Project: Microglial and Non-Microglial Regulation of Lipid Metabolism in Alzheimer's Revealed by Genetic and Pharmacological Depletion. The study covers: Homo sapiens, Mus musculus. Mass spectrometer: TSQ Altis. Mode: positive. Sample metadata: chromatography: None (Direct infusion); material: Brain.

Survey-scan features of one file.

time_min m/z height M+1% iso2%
0.02 500.3 9.3e5 - -
0.06 915.7 5.2e5 - -
0.07 651.8 6.4e5 - -
0.08 728.9 5.7e5 - -
0.09 943.8 5.7e5 - -
0.09 898.1 4.5e5 - -
0.09 959.2 3.8e5 - -
0.09 993.7 3.4e5 - -
0.10 923.6 4.3e5 - -
0.10 687.9 4.0e5 - -
0.10 866.8 3.9e5 - -
0.10 911.0 3.6e5 - -
0.10 916.9 3.5e5 - -
0.11 599.5 5.5e5 - -
0.11 861.8 5.4e5 - -
0.11 898.7 4.1e5 - -
0.11 871.7 3.8e5 - -
0.11 954.0 3.8e5 - -
0.11 969.2 3.8e5 - -
0.11 995.0 3.4e5 - -
0.11 993.5 3.1e5 - -
0.12 877.0 5.0e5 - -
0.12 830.0 4.9e5 - -
0.12 699.8 3.8e5 - -
0.12 941.1 3.6e5 - -
0.12 905.9 3.2e5 - -
0.12 938.1 3.0e5 - -
0.13 660.5 1.2e6 - -
0.13 847.1 5.4e5 - -
0.13 885.2 4.2e5 - -
0.13 885.9 4.2e5 - -
0.13 911.7 3.8e5 - -
0.13 698.0 3.7e5 - -
0.13 839.8 5.2e5 - -
0.13 672.7 5.0e5 - -
0.13 878.3 4.7e5 - -
0.13 845.8 4.2e5 - -
0.13 900.5 4.0e5 - -
0.13 989.5 3.3e5 - -
0.14 730.6 6.8e5 - -
0.14 648.1 5.7e5 - -
0.14 944.4 4.4e5 - -
0.14 900.1 4.0e5 - -
0.14 889.2 3.5e5 - -
0.14 974.5 3.3e5 - -
0.15 596.5 7.6e5 - -
0.16 780.7 8.0e5 - -
0.16 837.4 6.2e5 - -
0.16 928.7 5.9e5 - -
0.16 927.5 5.2e5 - -
0.16 643.8 4.2e5 - -
0.16 951.0 3.2e5 - -
0.17 619.9 5.4e5 - -
0.17 852.3 5.3e5 - -
0.17 861.0 3.6e5 - -
0.17 912.1 3.5e5 - -
0.18 568.6 6.4e5 - -
0.18 777.1 5.4e5 - -
0.18 920.2 4.0e5 - -
0.18 960.5 3.8e5 - -
0.18 891.9 3.7e5 - -
0.18 985.5 3.7e5 - -
0.18 935.2 3.6e5 - -
0.18 970.1 3.3e5 - -
0.18 888.8 3.2e5 - -
0.18 939.0 3.1e5 - -
0.18 575.5 6.9e5 - -
0.18 823.8 5.5e5 - -
0.18 533.5 5.2e5 - -
0.18 949.5 5.2e5 - -
0.18 877.6 4.7e5 - -
0.18 724.8 4.3e5 - -
0.18 884.7 4.2e5 - -
0.18 956.0 4.1e5 - -
0.18 919.6 4.1e5 - -
0.18 842.9 3.9e5 - -
0.18 923.3 3.7e5 - -
0.18 896.1 3.6e5 - -
0.18 902.1 3.6e5 - -
0.18 941.5 3.4e5 - -
0.19 555.0 6.8e5 - -
0.19 979.1 3.2e5 - -
0.19 863.1 3.0e5 - -
0.20 679.7 1.1e6 - -
0.20 860.3 4.7e5 - -
0.20 548.1 4.5e5 - -
0.20 891.0 3.7e5 - -
0.20 886.9 3.2e5 - -
0.20 918.9 3.2e5 - -
0.21 714.1 5.4e5 - -
0.21 994.2 3.4e5 - -
0.21 965.0 3.1e5 - -
0.22 853.2 3.4e5 - -
0.22 927.0 3.0e5 - -
0.23 519.9 5.6e5 - -
0.23 777.9 5.0e5 - -
0.23 829.4 4.8e5 - -
0.23 663.8 4.8e5 - -
0.23 804.9 4.7e5 - -
0.23 875.8 4.1e5 - -
